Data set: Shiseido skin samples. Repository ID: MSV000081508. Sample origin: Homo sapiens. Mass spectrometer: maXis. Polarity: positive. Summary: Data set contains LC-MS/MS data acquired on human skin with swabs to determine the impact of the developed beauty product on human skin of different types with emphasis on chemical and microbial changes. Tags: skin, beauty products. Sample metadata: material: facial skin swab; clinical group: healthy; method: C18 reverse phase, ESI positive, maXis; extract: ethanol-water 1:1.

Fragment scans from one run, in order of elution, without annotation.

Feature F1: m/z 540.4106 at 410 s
m/e, rel_int
117.0901, 8
177.0025, 6
179.1290, 7
227.2006, 100
228.2149, 7
269.2509, 8
414.0660, 7
439.2068, 8
447.3004, 6
465.9741, 6
476.9790, 7
507.5056, 6
527.9887, 6
540.4101, 59

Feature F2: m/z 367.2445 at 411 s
m/e, rel_int
106.0866, 12
139.8887, 8
164.0734, 9
223.1321, 9
227.1042, 7
247.2071, 8
302.1680, 11
308.2537, 10
309.2792, 8
324.3308, 24
325.3309, 8
351.3764, 15
365.1324, 13
367.2436, 100

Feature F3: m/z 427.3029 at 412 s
m/e, rel_int
99.0782, 5
178.1111, 3
229.0515, 3
281.1786, 3
312.2852, 3
317.2028, 6
335.2107, 3
337.2763, 3
345.2075, 3
347.2467, 5
359.8752, 3
373.2381, 3
393.1783, 4
427.3075, 100

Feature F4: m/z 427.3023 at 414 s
m/e, rel_int
110.0226, 13
151.0950, 14
303.1921, 10
317.1970, 19
319.2018, 14
320.8738, 11
337.2049, 9
347.3185, 22
350.8214, 8
353.1886, 11
368.8678, 10
407.0482, 13
411.2449, 12
427.3065, 100

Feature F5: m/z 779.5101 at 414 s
m/e, rel_int
177.1097, 2
255.2337, 2
310.1878, 2
405.2661, 2
440.1993, 1
465.2089, 2
488.7956, 2
664.8818, 2
763.5724, 2
771.4358, 2
776.5253, 3
777.4777, 2
777.5375, 2
779.5142, 100

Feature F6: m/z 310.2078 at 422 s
m/e, rel_int
84.9601, 5
204.1238, 6
209.1276, 5
219.0960, 8
238.1482, 11
244.1487, 5
245.8713, 5
259.1154, 6
265.1726, 5
276.1779, 6
277.1346, 5
291.1507, 7
295.9309, 6
310.2083, 100

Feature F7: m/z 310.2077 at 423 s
m/e, rel_int
99.0442, 10
165.0898, 10
201.0851, 10
202.1224, 21
205.0772, 6
209.1309, 6
219.0890, 8
238.1510, 19
251.1163, 9
274.1815, 41
277.1374, 6
278.1339, 6
292.1661, 6
310.2092, 100

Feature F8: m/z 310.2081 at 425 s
m/e, rel_int
147.0323, 6
202.1206, 5
205.0719, 5
208.1292, 8
221.2066, 4
231.0859, 8
236.1302, 4
237.1082, 1
239.1458, 8
241.1100, 6
274.1799, 20
275.8547, 1
277.0704, 1
310.2100, 100

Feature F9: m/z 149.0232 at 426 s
m/e, rel_int
121.0256, 5
149.0230, 100

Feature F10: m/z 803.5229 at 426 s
m/e, rel_int
133.0836, 4
149.0270, 4
233.1166, 4
240.1006, 5
266.0868, 3
268.1052, 5
398.2323, 100
399.2369, 22
400.2337, 10
506.9727, 3
524.3254, 3
705.4772, 3
734.0027, 4
800.5673, 3

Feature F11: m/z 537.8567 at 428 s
m/e, rel_int
103.0753, 13
127.0746, 4
147.1027, 4
209.1457, 4
239.1399, 5
255.2314, 100
255.2810, 4
256.2344, 19
257.2292, 4
281.2422, 5
333.2056, 3
395.2462, 4
468.2829, 4
537.8573, 18

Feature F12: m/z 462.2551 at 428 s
m/e, rel_int
89.0630, 3
177.1114, 3
255.2230, 1
369.2606, 2
406.3023, 3
428.2650, 2
444.2460, 54
445.2502, 15
445.8741, 2
446.2381, 4
453.7697, 2
460.2148, 2
460.3024, 13
462.2558, 100

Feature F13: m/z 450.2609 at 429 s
m/e, rel_int
89.0606, 2
171.1188, 2
205.0887, 3
211.0652, 2
227.1921, 2
300.1793, 2
334.1995, 3
339.2900, 3
340.3018, 4
341.3016, 6
407.2905, 2
414.3290, 3
415.3386, 9
450.2587, 100

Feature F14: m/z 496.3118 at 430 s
m/e, rel_int
103.0753, 3
123.1203, 3
161.0672, 4
211.2077, 6
255.2332, 100
256.2325, 19
257.2353, 3
313.1557, 3
377.2084, 7
462.2564, 5
479.3886, 4
493.8345, 6
494.3237, 6
496.3126, 79

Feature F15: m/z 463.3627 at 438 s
m/e, rel_int
93.0697, 4
101.0712, 4
102.0656, 4
283.2628, 100
284.2676, 18
285.2626, 4
314.2792, 5
352.0478, 6
357.2958, 13
401.3325, 10
444.2456, 21
445.3467, 4
446.2629, 4
463.3603, 9

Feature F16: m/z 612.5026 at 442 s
m/e, rel_int
145.1233, 81
163.1332, 32
187.1275, 13
217.1773, 38
233.1735, 16
255.2348, 13
289.2379, 49
307.2501, 20
361.2958, 55
446.2603, 14
595.4724, 100
596.4318, 14
596.4770, 64
612.4995, 76

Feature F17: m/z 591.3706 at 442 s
m/e, rel_int
145.1214, 43
178.1096, 29
217.1742, 36
393.2249, 29
414.2963, 28
461.2710, 28
481.2607, 37
567.2710, 32
582.8941, 32
588.3546, 29
588.4156, 30
589.3582, 30
589.4212, 47
591.3683, 100

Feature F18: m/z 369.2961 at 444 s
m/e, rel_int
177.1705, 4
199.0037, 4
247.0666, 2
309.2254, 2
331.7205, 4
337.7254, 1
341.1290, 2
343.3684, 1
345.1668, 3
366.8223, 1
367.2801, 16
369.2952, 100

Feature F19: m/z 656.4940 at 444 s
m/e, rel_int
87.0435, 16
121.1008, 15
123.1161, 14
153.1350, 15
173.1319, 18
175.1331, 14
255.2336, 100
263.2355, 19
309.2784, 46
331.0507, 20
519.2601, 30
522.3323, 23
626.3957, 15
656.4865, 59

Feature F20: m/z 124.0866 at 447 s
m/e, rel_int
123.0825, 11
124.0887, 100

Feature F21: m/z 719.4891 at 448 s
m/e, rel_int
177.0880, 2
194.0009, 2
217.0917, 2
308.2219, 2
317.1382, 2
392.1878, 2
394.8423, 2
450.3053, 2
614.9691, 2
708.7023, 2
717.4716, 3
717.5493, 2
717.9697, 2
719.4916, 100

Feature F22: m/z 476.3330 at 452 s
m/e, rel_int
107.0852, 42
109.1045, 30
117.0922, 100
157.1385, 51
175.1340, 40
206.1328, 37
211.1726, 25
233.1828, 35
255.2304, 40
278.1075, 34
340.8442, 41
363.1658, 25
379.1872, 24
402.8412, 28

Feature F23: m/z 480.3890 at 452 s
m/e, rel_int
83.0213, 3
107.0830, 2
148.1016, 2
150.9907, 2
238.9227, 3
255.2321, 100
256.2356, 19
283.2632, 2
339.1460, 2
350.7990, 2
463.3672, 2
478.2898, 2
480.3872, 21

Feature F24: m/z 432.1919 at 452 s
m/e, rel_int
149.0276, 11
149.1328, 13
150.0270, 14
286.0207, 10
298.2524, 12
299.2591, 17
300.0434, 11
301.0551, 13
302.0771, 15
331.0897, 17
332.0904, 10
351.1337, 14
412.3567, 11
432.1918, 100

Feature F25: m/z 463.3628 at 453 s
m/e, rel_int
103.0785, 22
112.0835, 18
255.2310, 100
256.2534, 12
315.2927, 9
343.2639, 10
368.6736, 10
390.8593, 9
404.7334, 13
407.2016, 8
414.8411, 9
445.3263, 8
445.3590, 9
461.2357, 13

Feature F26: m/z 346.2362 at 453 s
m/e, rel_int
157.0080, 15
182.1151, 19
201.1133, 20
209.1292, 14
238.1500, 16
244.1498, 21
269.2495, 20
270.2489, 18
273.1774, 19
291.1483, 18
310.2202, 24
310.7188, 21
327.2912, 16
346.2366, 100

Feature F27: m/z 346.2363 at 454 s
m/e, rel_int
106.0838, 11
147.0329, 12
201.0766, 14
219.1354, 9
229.1476, 19
237.1022, 8
265.1777, 10
273.1392, 6
277.1375, 10
291.1447, 8
309.1603, 8
310.2117, 29
331.3059, 7
346.2375, 100

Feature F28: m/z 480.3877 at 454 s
m/e, rel_int
95.0846, 73
103.0750, 69
255.1825, 53
255.2340, 100
303.1219, 73
311.2875, 60
313.2015, 74
375.1929, 71
380.2701, 58
425.3734, 66
443.3574, 52
463.2662, 56
477.3211, 92
478.3564, 91

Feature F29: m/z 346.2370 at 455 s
m/e, rel_int
127.0080, 9
160.0622, 8
219.0922, 10
229.1428, 11
239.1532, 11
274.1820, 10
275.1846, 11
281.1207, 10
291.1452, 10
304.8666, 10
310.2019, 18
310.7098, 9
310.7311, 10
346.2358, 100

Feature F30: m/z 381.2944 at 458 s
m/e, rel_int
107.0699, 6
271.2407, 7
278.1303, 9
356.2721, 4
363.2200, 4
379.2749, 6
381.2908, 100

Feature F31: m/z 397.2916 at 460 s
m/e, rel_int
101.0571, 7
149.0222, 12
150.0331, 6
159.1335, 6
191.1773, 7
196.0472, 3
197.0760, 6
211.1509, 9
281.0479, 3
369.1991, 8
370.1937, 4
372.2029, 3
395.2761, 24
397.2930, 100

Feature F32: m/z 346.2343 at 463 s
m/e, rel_int
223.1232, 34
229.1497, 38
237.1224, 27
274.1737, 36
310.3284, 10
310.7084, 29
341.3912, 34
346.2385, 100

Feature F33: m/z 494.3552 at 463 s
m/e, rel_int
117.0906, 40
141.0915, 35
154.0403, 60
177.1134, 34
217.1115, 41
321.1886, 47
331.1680, 36
350.1258, 49
353.2121, 34
363.2809, 35
373.2391, 39
421.2871, 42
470.2244, 51
491.3449, 100

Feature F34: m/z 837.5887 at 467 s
m/e, rel_int
221.1347, 2
239.1294, 2
355.2843, 2
359.0229, 3
513.0704, 2
528.3803, 2
557.8267, 3
675.9813, 2
767.4415, 3
802.2108, 2
826.4491, 2
835.5338, 5
835.6188, 3
837.5925, 100

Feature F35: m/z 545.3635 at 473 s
m/e, rel_int
81.0718, 4
99.0953, 4
117.1095, 4
133.0906, 6
157.1214, 15
273.2128, 4
309.2772, 4
353.2262, 6
371.2382, 4
419.2743, 4
423.1596, 4
524.3611, 8
524.8484, 5
545.3664, 100

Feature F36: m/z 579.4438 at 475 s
m/e, rel_int
95.0867, 4
101.0613, 4
117.0910, 4
133.0902, 7
308.2175, 4
311.2925, 100
312.2972, 22
429.3566, 5
473.4090, 5
474.3894, 3
491.3859, 4
535.8233, 4
576.4368, 4
579.4462, 16

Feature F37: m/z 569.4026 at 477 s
m/e, rel_int
89.0640, 7
99.1170, 7
233.1262, 7
281.3285, 6
293.1724, 6
311.2910, 9
312.3130, 6
313.3052, 7
550.7112, 7
551.4397, 28
552.4835, 6
553.4500, 6
566.6832, 8
569.3995, 100

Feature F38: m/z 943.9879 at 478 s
m/e, rel_int
95.0819, 7
173.1626, 13
307.2511, 7
312.2994, 9
326.2843, 10
451.2835, 6
536.3748, 8
611.6613, 6
701.4028, 7
722.4378, 7
762.9567, 6
860.9932, 10
871.6102, 8
943.9904, 100

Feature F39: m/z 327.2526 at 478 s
m/e, rel_int
93.0669, 15
95.0898, 12
99.1153, 3
199.0386, 7
249.8952, 8
281.9069, 14
284.2943, 9
306.8660, 11
309.7706, 7
325.2260, 14
325.2594, 9
327.2506, 100

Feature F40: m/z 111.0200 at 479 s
m/e, rel_int
97.9527, 100

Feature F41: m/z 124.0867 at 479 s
m/e, rel_int
123.0925, 13
123.9600, 3
124.0360, 12
124.0870, 100

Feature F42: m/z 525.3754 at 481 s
m/e, rel_int
162.9122, 2
193.0828, 2
243.1990, 2
245.0099, 2
248.0294, 2
283.2608, 2
309.2857, 2
322.8535, 2
329.2470, 3
378.1300, 2
522.6920, 3
522.8513, 3
523.3532, 2
525.3799, 100

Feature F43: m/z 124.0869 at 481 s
m/e, rel_int
105.9455, 5
124.0869, 100

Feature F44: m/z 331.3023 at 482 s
m/e, rel_int
117.0706, 25
128.1512, 28
131.0933, 33
162.9083, 51
171.9748, 22
190.0419, 22
248.1061, 34
273.1040, 24
285.2809, 34
290.9392, 32
300.3317, 27
313.2972, 45
326.2344, 31
331.3029, 100

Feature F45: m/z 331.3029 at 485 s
m/e, rel_int
112.1041, 29
113.1097, 8
131.0872, 16
147.0805, 57
148.0828, 42
149.1030, 42
162.9079, 33
257.2392, 33
259.2742, 22
275.2731, 24
311.2883, 7
313.3018, 100
329.2362, 60

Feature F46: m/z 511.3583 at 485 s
m/e, rel_int
131.1094, 3
183.0921, 4
204.1490, 4
207.1077, 5
211.0948, 3
282.2820, 3
283.2871, 3
382.1328, 4
407.1735, 3
429.1827, 4
491.7449, 4
508.3981, 4
509.3381, 5
511.3575, 100

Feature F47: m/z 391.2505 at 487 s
m/e, rel_int
80.9442, 47
144.9922, 47
200.0246, 48
219.0503, 57
239.1367, 47
274.1591, 88
275.1564, 68
289.0895, 65
297.2766, 75
310.1847, 100
310.2119, 74
310.6906, 46
349.1474, 58
389.2670, 52

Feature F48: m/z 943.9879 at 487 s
m/e, rel_int
389.3376, 8
499.3489, 10
609.5029, 9
623.4179, 8
692.4705, 7
704.4863, 8
705.4281, 9
717.6194, 10
719.4366, 8
747.5580, 34
748.5627, 19
748.6017, 8
879.1636, 7
943.9935, 100

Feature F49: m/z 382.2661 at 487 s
m/e, rel_int
80.9611, 11
175.1511, 8
190.1670, 11
209.1306, 8
251.0894, 15
251.1181, 11
274.1744, 10
277.1428, 9
287.2286, 10
324.3402, 11
355.3325, 12
356.9560, 9
367.0716, 8
382.2666, 100

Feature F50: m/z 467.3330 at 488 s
m/e, rel_int
137.1279, 3
173.9533, 4
233.9604, 1
235.1255, 2
284.8104, 1
296.3026, 3
344.8312, 3
367.2408, 2
413.8035, 3
424.7763, 3
429.2908, 2
449.2246, 4
465.3724, 4
467.3342, 100

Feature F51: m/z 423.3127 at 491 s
m/e, rel_int
96.0878, 6
158.9949, 5
187.1556, 5
200.0307, 5
243.0912, 7
311.3217, 7
377.2180, 5
377.2581, 4
395.2330, 4
397.2202, 5
402.2417, 4
405.3734, 5
421.3287, 18
423.3087, 100

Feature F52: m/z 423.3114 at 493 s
m/e, rel_int
135.0010, 8
181.0556, 7
223.1010, 8
252.8728, 8
282.2870, 11
322.3216, 7
395.2325, 6
402.2413, 8
406.2929, 6
407.2575, 8
418.2462, 5
421.2849, 8
421.3306, 100
423.3145, 67

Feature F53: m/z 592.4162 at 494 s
m/e, rel_int
81.0317, 31
99.0799, 27
115.0777, 24
117.0912, 51
157.1218, 100
175.1329, 72
177.1174, 29
215.1629, 38
233.1758, 25
309.2388, 21
371.2459, 32
395.3141, 20
487.3104, 27
589.4628, 20

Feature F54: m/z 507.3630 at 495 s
m/e, rel_int
251.0143, 7
252.1220, 5
311.2849, 6
311.9041, 9
313.2742, 5
322.1468, 10
322.7944, 7
332.9503, 9
394.9395, 5
437.3490, 6
492.8692, 6
504.3789, 6
505.2850, 5
507.3674, 100

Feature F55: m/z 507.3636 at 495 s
m/e, rel_int
131.1062, 9
147.1140, 12
182.1254, 10
205.0351, 11
228.9962, 8
262.8707, 14
487.8715, 13
490.8073, 6
501.2535, 10
505.2604, 8
505.3163, 10
507.3611, 100

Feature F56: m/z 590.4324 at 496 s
m/e, rel_int
99.0807, 100
117.0918, 41
157.1206, 97
215.1640, 27
233.1781, 29
273.2167, 38
353.2270, 37
429.2830, 38
466.3562, 28
534.3996, 26
548.8428, 26
587.4727, 41
588.3885, 27
588.4667, 43

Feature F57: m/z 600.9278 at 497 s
m/e, rel_int
134.0883, 25
142.9665, 32
157.1209, 100
199.0962, 24
251.1855, 29
281.2484, 18
313.2803, 28
332.1372, 22
347.2711, 26
371.2830, 17
377.3239, 22
562.3826, 18
589.9747, 31
598.5144, 20

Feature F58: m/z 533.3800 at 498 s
m/e, rel_int
141.9781, 6
184.8872, 5
195.1029, 15
229.1460, 6
231.1504, 5
232.9452, 5
251.1254, 5
252.8872, 5
265.1807, 8
363.1142, 8
484.7690, 5
485.2583, 4
531.2057, 5
533.3796, 100

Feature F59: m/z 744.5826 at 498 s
m/e, rel_int
101.0949, 22
131.1078, 76
149.1139, 26
149.1328, 21
163.1368, 23
203.1703, 24
210.1127, 23
233.1733, 34
309.2798, 23
725.5732, 37
726.5874, 32
741.3042, 24
742.6232, 32
744.5826, 100

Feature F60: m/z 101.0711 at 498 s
m/e, rel_int
98.0044, 24
101.0712, 100
